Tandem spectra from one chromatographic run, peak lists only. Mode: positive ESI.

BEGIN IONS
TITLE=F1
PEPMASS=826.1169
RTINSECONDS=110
188.072 400
205.096 158
227.074 47
540.015 56
622.030 999
623.032 111
624.028 57
END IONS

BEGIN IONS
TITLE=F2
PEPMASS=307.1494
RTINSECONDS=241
118.064 32
144.078 34
146.061 156
151.021 87
160.077 110
162.102 49
175.021 79
176.027 32
178.033 586
179.036 80
180.031 35
189.034 47
190.038 33
191.037 36
192.047 177
194.030 43
208.042 114
215.133 35
216.139 129
219.083 43
220.043 999
221.047 124
231.085 102
234.059 271
235.064 47
248.075 34
248.111 141
290.118 89
END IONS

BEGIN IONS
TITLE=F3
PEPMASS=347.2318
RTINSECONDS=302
109.102 44
119.084 49
144.082 216
305.221 44
347.231 999
END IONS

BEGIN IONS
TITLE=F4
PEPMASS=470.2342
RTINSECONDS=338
112.088 53
117.071 108
144.080 999
145.085 133
150.108 60
181.083 61
184.087 642
185.090 100
197.078 63
253.137 58
327.164 422
328.167 143
470.234 264
END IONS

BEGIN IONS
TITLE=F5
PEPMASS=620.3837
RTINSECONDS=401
95.060 232
112.087 286
153.091 33
220.146 56
223.094 34
238.156 999
239.159 125
331.954 54
351.963 39
393.969 74
413.977 57
415.974 63
422.321 164
440.322 96
441.337 78
455.986 98
457.985 51
458.299 32
475.998 127
476.305 152
477.317 34
477.990 190
478.303 77
478.981 48
540.008 346
541.011 90
558.017 157
620.384 121
END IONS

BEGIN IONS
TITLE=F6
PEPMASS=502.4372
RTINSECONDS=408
93.068 23
100.077 99
114.094 41
121.066 31
121.102 37
131.087 24
133.101 25
135.118 25
144.082 80
156.078 23
161.131 23
169.098 29
171.149 44
177.088 33
188.176 24
372.327 999
373.330 351
374.342 29
386.343 54
484.426 33
485.423 49
486.414 51
500.384 23
502.437 925
END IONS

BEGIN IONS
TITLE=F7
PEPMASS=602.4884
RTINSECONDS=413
143.070 26
144.079 21
182.115 43
200.129 808
201.131 80
271.202 48
372.325 26
386.345 62
387.350 17
443.399 17
584.479 43
585.473 55
602.488 999
END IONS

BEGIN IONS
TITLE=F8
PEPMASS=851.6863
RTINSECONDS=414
95.062 35
112.087 83
197.078 23
401.175 25
408.336 30
426.350 999
427.353 354
428.354 61
429.159 24
448.329 105
449.330 53
END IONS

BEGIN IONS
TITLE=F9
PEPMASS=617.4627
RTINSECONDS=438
100.113 249
123.043 164
144.082 143
158.090 152
161.109 179
237.109 140
267.125 115
271.106 131
283.121 133
311.951 149
331.956 152
393.974 194
415.971 130
455.983 113
475.988 128
477.991 348
540.008 871
558.011 178
597.436 202
617.466 999
END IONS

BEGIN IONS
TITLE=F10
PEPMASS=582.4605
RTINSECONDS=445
95.061 121
112.088 39
123.080 56
131.088 39
137.057 47
144.079 62
165.055 47
188.073 43
197.074 55
223.096 39
251.126 40
251.178 430
252.180 91
267.121 73
268.203 545
269.205 132
426.343 73
427.350 38
543.323 46
582.464 999
END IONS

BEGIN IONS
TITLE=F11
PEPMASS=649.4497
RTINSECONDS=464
135.117 13
144.081 24
197.075 17
223.092 16
251.126 14
327.147 13
341.366 15
376.222 15
647.356 15
649.449 999
END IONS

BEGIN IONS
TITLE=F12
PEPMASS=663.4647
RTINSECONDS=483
144.083 11
166.095 8
236.173 17
288.207 21
295.150 8
307.151 11
351.241 27
363.178 9
365.191 11
661.532 8
663.467 999
END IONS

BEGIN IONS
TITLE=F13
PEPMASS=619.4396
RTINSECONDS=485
95.062 8
123.042 9
144.080 5
219.176 15
220.177 6
269.939 7
274.936 11
290.925 6
311.152 5
323.148 9
349.960 7
351.962 6
386.341 5
393.974 21
395.967 7
403.372 13
413.979 10
415.965 11
455.988 17
457.983 10
475.993 20
477.989 40
540.006 89
541.016 12
558.017 30
559.006 6
605.418 13
619.440 999
END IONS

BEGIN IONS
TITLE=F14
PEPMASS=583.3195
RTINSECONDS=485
93.071 32
95.085 28
105.070 29
119.086 46
121.101 34
131.087 32
133.102 77
147.118 37
175.147 42
195.036 33
203.181 31
206.029 258
207.030 39
210.023 121
217.195 31
223.054 600
224.056 80
234.026 33
252.032 216
252.161 57
253.040 28
269.060 999
269.187 117
270.062 129
271.054 40
297.260 40
315.267 124
386.346 30
END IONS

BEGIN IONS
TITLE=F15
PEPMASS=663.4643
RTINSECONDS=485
95.062 7
121.064 11
144.084 18
197.077 10
209.077 10
311.153 12
331.255 7
353.259 9
380.183 8
401.264 11
419.318 7
478.292 8
568.422 8
627.280 21
628.287 10
660.398 8
663.466 999
END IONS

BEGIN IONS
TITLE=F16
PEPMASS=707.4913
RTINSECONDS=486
112.089 25
123.042 21
123.079 27
137.056 24
144.082 29
191.069 19
197.074 25
235.130 20
237.113 25
279.160 20
327.148 24
363.254 19
369.245 23
437.225 20
456.344 22
484.247 20
705.453 20
707.491 999
END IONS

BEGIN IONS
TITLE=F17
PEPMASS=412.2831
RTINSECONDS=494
144.079 100
209.081 52
223.095 117
412.282 999
END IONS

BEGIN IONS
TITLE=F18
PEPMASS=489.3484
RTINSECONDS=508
105.070 26
113.070 53
119.085 38
121.064 35
123.041 28
131.074 29
132.079 33
144.080 424
149.099 25
155.073 30
155.117 96
158.060 575
159.091 36
169.090 31
172.145 42
335.175 34
377.265 27
431.353 30
471.347 38
487.361 999
END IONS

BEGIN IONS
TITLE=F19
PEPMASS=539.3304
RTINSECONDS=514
91.055 22
93.070 29
95.086 30
105.070 31
107.086 30
119.085 34
121.102 43
131.085 23
133.101 41
135.117 33
147.117 28
149.006 82
166.032 54
180.048 36
208.043 999
209.046 115
210.041 43
225.070 613
226.073 79
227.067 31
315.269 37
END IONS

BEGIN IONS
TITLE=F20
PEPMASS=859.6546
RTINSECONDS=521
116.071 999
117.074 63
121.101 24
217.196 32
231.211 46
266.175 22
278.176 20
280.191 29
292.191 21
294.207 21
297.259 37
315.269 113
316.272 28
384.327 40
430.332 385
431.335 118
END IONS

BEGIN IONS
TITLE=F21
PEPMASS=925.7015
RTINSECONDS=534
86.095 72
91.055 57
103.055 45
109.100 51
120.079 386
121.083 98
123.042 135
132.103 500
133.102 48
144.084 53
147.117 59
151.110 52
166.087 999
167.092 88
181.087 76
185.135 47
197.077 67
201.166 56
203.181 113
297.255 48
315.272 139
316.274 53
446.373 105
468.346 68
480.346 122
524.316 46
922.003 48
922.674 66
END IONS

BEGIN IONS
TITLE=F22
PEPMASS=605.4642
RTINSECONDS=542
95.062 47
121.068 43
123.042 64
123.082 29
125.061 41
137.057 51
138.067 34
139.075 42
144.080 102
159.079 30
211.095 36
223.100 41
225.108 33
235.132 45
277.126 31
291.219 29
311.239 41
323.140 30
365.152 34
603.327 34
603.401 69
603.451 55
605.466 999
END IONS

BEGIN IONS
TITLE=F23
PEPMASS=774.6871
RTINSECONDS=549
372.327 380
373.330 104
374.333 14
386.342 31
387.346 8
443.401 23
460.427 17
756.676 8
757.664 15
774.688 999
END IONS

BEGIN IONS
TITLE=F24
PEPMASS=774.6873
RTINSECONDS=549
372.327 454
373.330 125
374.333 15
386.343 34
387.346 9
443.401 28
460.427 21
756.677 10
757.665 18
758.666 9
774.688 999
END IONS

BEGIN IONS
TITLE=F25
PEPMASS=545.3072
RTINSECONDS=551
144.081 999
145.084 111
161.108 24
END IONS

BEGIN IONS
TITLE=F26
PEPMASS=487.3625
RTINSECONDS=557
121.067 22
123.040 27
123.081 19
137.057 23
144.082 36
158.097 44
159.092 22
181.083 25
188.068 26
197.077 30
209.083 21
454.362 18
485.277 21
485.389 67
487.361 999
END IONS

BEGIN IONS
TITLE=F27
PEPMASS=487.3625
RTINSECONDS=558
111.082 20
123.042 21
144.082 30
160.075 19
195.094 20
209.078 35
223.096 19
237.108 20
452.347 36
485.366 26
487.362 999
END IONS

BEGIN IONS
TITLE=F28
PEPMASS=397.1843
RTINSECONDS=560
88.112 794
91.054 738
93.072 439
95.089 481
105.069 415
109.101 434
119.085 999
121.068 397
123.038 401
123.079 448
129.072 397
131.086 518
133.102 392
165.055 373
169.086 527
170.157 383
173.133 425
181.086 588
201.161 425
209.078 808
211.096 425
223.095 518
267.121 383
313.252 495
323.150 462
395.169 373
395.211 401
397.190 364
END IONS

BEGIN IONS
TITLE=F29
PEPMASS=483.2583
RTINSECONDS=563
121.064 258
123.042 999
137.058 663
137.099 261
144.081 303
163.079 306
164.083 276
165.052 357
177.088 294
179.068 597
179.111 240
181.084 873
195.104 375
197.079 435
209.078 675
209.117 315
235.137 330
237.112 510
239.124 381
249.112 372
251.088 273
265.148 231
277.144 273
293.138 273
295.155 447
336.185 240
351.179 447
481.245 621
END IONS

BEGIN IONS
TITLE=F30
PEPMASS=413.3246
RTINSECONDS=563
121.064 58
123.040 54
163.074 50
179.071 79
209.081 66
210.082 67
211.089 65
223.092 51
251.129 56
255.124 81
277.144 47
279.158 54
411.242 45
411.309 135
413.326 999
END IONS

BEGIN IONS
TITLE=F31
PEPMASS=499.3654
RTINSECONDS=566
109.102 97
121.063 206
123.042 241
123.121 100
137.056 129
144.082 116
149.059 116
163.072 111
181.085 132
183.063 115
193.086 162
197.079 169
209.080 151
221.114 102
223.095 113
237.111 106
249.113 99
251.089 174
251.121 127
253.105 98
283.120 97
305.158 103
307.155 107
422.344 94
423.342 99
497.272 141
497.356 221
499.365 999
END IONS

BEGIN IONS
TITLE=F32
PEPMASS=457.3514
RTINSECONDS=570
121.061 72
123.042 90
124.043 34
139.079 35
144.079 51
177.089 33
181.081 31
183.062 39
193.087 32
195.098 42
197.082 60
209.079 65
251.088 45
269.133 31
275.112 36
281.137 31
455.230 35
457.352 999
END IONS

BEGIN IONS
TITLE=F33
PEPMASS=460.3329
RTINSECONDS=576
83.085 40
95.089 39
121.063 52
121.096 45
123.042 88
144.081 72
165.052 51
183.066 101
197.084 36
209.075 35
239.091 39
255.124 62
403.286 51
424.361 247
425.361 79
457.266 35
457.350 999
458.351 329
460.332 61
END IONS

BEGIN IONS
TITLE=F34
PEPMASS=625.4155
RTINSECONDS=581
123.042 21
133.102 28
144.081 999
145.084 92
161.106 63
181.085 23
195.101 30
197.077 21
209.079 30
295.153 20
311.239 37
471.338 67
472.351 29
489.352 50
540.011 46
622.031 506
623.031 136
END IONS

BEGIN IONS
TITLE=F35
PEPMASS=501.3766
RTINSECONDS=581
123.041 72
133.101 21
137.055 34
144.076 22
179.068 36
181.084 28
193.083 22
195.098 31
209.080 43
235.129 21
237.112 37
251.131 31
253.103 21
255.125 23
295.156 41
299.118 19
370.192 22
499.246 19
501.378 999
END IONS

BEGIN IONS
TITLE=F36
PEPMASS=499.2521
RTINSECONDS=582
97.065 180
107.086 194
113.059 206
121.064 339
123.041 999
144.082 230
165.052 317
179.069 459
181.083 538
183.062 253
195.062 180
195.099 646
197.081 540
207.101 232
209.079 686
211.094 187
223.096 324
235.127 289
237.111 431
251.118 208
255.122 379
263.126 208
271.116 189
295.123 189
309.174 350
325.161 241
497.234 246
497.418 223
END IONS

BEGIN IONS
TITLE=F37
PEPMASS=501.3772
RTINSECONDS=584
121.062 16
123.043 65
123.084 16
137.059 25
144.080 33
183.061 17
195.095 19
197.076 30
209.082 35
223.093 47
237.113 47
239.087 17
295.160 17
369.190 27
443.350 16
499.284 28
499.329 16
499.366 32
501.377 999
END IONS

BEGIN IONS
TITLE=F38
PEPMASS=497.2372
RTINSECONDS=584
95.087 210
121.104 206
123.042 724
123.085 214
137.058 360
144.083 297
179.067 457
179.105 310
193.083 275
195.098 315
197.076 550
207.099 267
209.082 321
211.092 352
223.095 431
235.132 310
237.112 516
253.104 251
253.148 206
265.101 253
265.144 212
277.117 202
369.184 235
494.564 999
495.220 243
495.255 287
495.306 239
495.568 518
END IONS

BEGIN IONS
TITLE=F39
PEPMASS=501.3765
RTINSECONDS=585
121.062 21
123.041 53
137.057 52
151.075 20
181.086 35
195.100 26
197.080 19
209.075 16
211.093 18
223.095 24
235.132 27
237.113 51
238.114 21
267.121 24
295.148 20
499.247 19
499.357 43
499.408 20
501.376 999
END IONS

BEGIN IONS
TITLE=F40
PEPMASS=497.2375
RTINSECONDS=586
109.099 147
120.080 143
121.065 155
123.043 999
137.056 201
144.080 225
177.089 155
179.069 210
181.084 326
183.063 186
193.085 337
195.096 186
209.078 153
221.116 231
235.132 141
237.111 367
253.142 231
277.110 141
279.157 146
295.150 237
309.137 138
325.164 161
353.156 143
367.170 171
494.569 701
495.211 195
495.255 365
495.577 568
END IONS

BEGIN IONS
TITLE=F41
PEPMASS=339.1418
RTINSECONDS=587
83.085 133
88.080 110
95.087 156
111.082 172
123.043 165
161.096 139
209.080 222
219.145 111
270.281 999
271.281 115
284.298 124
337.122 160
337.160 237
END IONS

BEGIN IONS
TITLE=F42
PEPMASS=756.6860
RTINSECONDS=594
88.113 455
123.042 134
137.059 66
149.134 93
180.178 104
181.082 93
209.078 96
211.096 79
226.180 133
227.180 63
295.153 53
296.260 96
298.274 887
299.279 223
308.293 88
315.268 75
322.311 236
332.291 53
333.281 235
338.307 969
339.310 171
402.375 193
418.363 53
420.385 999
421.388 275
717.500 69
753.472 68
754.489 60
END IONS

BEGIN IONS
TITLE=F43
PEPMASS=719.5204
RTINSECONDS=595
88.114 39
121.066 34
123.042 87
133.101 48
137.057 32
179.070 32
181.084 56
193.082 28
195.101 55
197.076 43
209.074 29
221.116 27
251.129 25
253.109 32
255.118 33
334.271 65
355.262 29
369.241 145
387.208 32
387.252 490
388.254 119
389.260 28
715.574 33
716.495 31
716.576 306
717.506 252
717.577 80
719.521 999
END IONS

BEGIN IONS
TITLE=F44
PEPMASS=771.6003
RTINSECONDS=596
84.080 15
88.112 19
121.101 13
123.041 30
137.059 25
147.118 16
181.079 20
183.065 14
209.079 23
237.110 33
267.120 14
322.316 14
360.327 29
369.188 13
372.328 28
378.339 21
386.348 13
398.342 18
420.384 19
434.362 15
436.383 13
631.481 23
671.518 16
768.560 13
769.408 27
769.588 34
769.674 26
771.602 999
END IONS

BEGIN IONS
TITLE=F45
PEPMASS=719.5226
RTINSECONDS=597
121.061 34
123.041 69
123.083 37
137.059 52
144.081 54
181.084 52
197.079 51
209.077 75
223.095 47
253.102 46
255.120 37
263.124 32
269.140 32
279.122 34
363.175 41
369.240 141
370.246 71
385.233 55
387.250 458
388.255 149
399.205 39
401.180 39
715.588 34
716.580 261
717.425 37
717.506 328
717.574 109
719.522 999
END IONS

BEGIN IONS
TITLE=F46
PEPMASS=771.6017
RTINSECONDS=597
84.082 36
88.113 48
116.071 44
123.044 73
137.058 82
147.112 41
181.084 52
193.087 41
209.079 45
235.129 45
251.130 38
283.118 43
293.133 41
307.152 40
360.327 86
372.328 83
378.337 108
379.343 40
386.346 63
425.211 41
459.360 39
461.378 41
733.512 67
734.505 39
769.495 44
769.585 106
769.704 43
771.601 999
END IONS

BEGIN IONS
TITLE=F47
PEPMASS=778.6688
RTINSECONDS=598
88.112 21
123.041 32
144.081 28
181.087 19
193.084 25
210.081 21
239.092 22
271.115 20
320.262 20
329.250 19
341.165 20
369.155 19
372.330 19
403.369 22
409.242 22
441.210 20
442.366 726
443.372 253
444.376 24
727.597 18
741.511 27
774.685 21
775.476 24
775.530 18
775.629 32
775.695 75
776.674 31
778.669 999
END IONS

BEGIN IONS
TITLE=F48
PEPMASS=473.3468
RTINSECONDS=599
123.044 32
144.081 272
145.088 21
165.058 21
181.084 25
197.080 22
207.097 18
209.079 18
223.093 28
250.115 20
281.132 20
325.125 24
471.326 47
473.347 999
END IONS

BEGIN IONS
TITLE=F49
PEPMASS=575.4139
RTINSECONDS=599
121.103 12
123.041 17
137.055 25
144.083 14
153.053 15
155.068 12
163.071 14
165.102 14
181.082 39
195.098 26
197.078 16
209.078 18
223.096 14
237.110 16
253.140 14
277.143 22
295.151 16
309.183 17
329.158 26
342.239 17
373.273 12
438.339 47
439.348 20
538.427 22
572.475 30
573.403 51
573.488 62
575.415 999
END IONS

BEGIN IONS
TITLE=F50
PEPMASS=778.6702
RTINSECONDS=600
88.114 16
116.070 18
121.065 32
138.090 21
147.116 20
181.085 31
197.079 24
209.077 23
237.114 17
251.128 21
255.123 22
311.149 18
320.259 25
372.328 36
386.340 35
391.220 18
403.367 27
438.335 16
442.367 669
443.369 181
444.382 31
739.485 16
740.477 17
775.395 17
775.580 25
775.692 68
776.693 26
778.669 999
END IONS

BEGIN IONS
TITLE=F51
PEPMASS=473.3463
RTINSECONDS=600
95.085 17
110.070 19
123.042 52
137.058 31
141.089 18
143.075 20
144.081 365
181.082 22
183.119 19
193.085 44
197.082 20
283.116 18
471.251 17
471.313 37
473.344 999
END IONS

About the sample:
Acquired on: maXis
Study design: Crude synthetic mixtures of N-acyl amides, made with fatty acids of different chain lengths and unsaturation, were analysed by LC-MS/MS. The spectra serve as reference standards for reverse metabolomics searches of public datasets. There is no biological comparison.
Method: LC-MS/MS positive mode, maXis Q-ToF
Run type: standard
Material: synthetic N-acyl amide mixture from C22:4 fatty acid
Data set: Synthetic mixtures of acyl amides
Keywords: acyl amides, lipid
MassIVE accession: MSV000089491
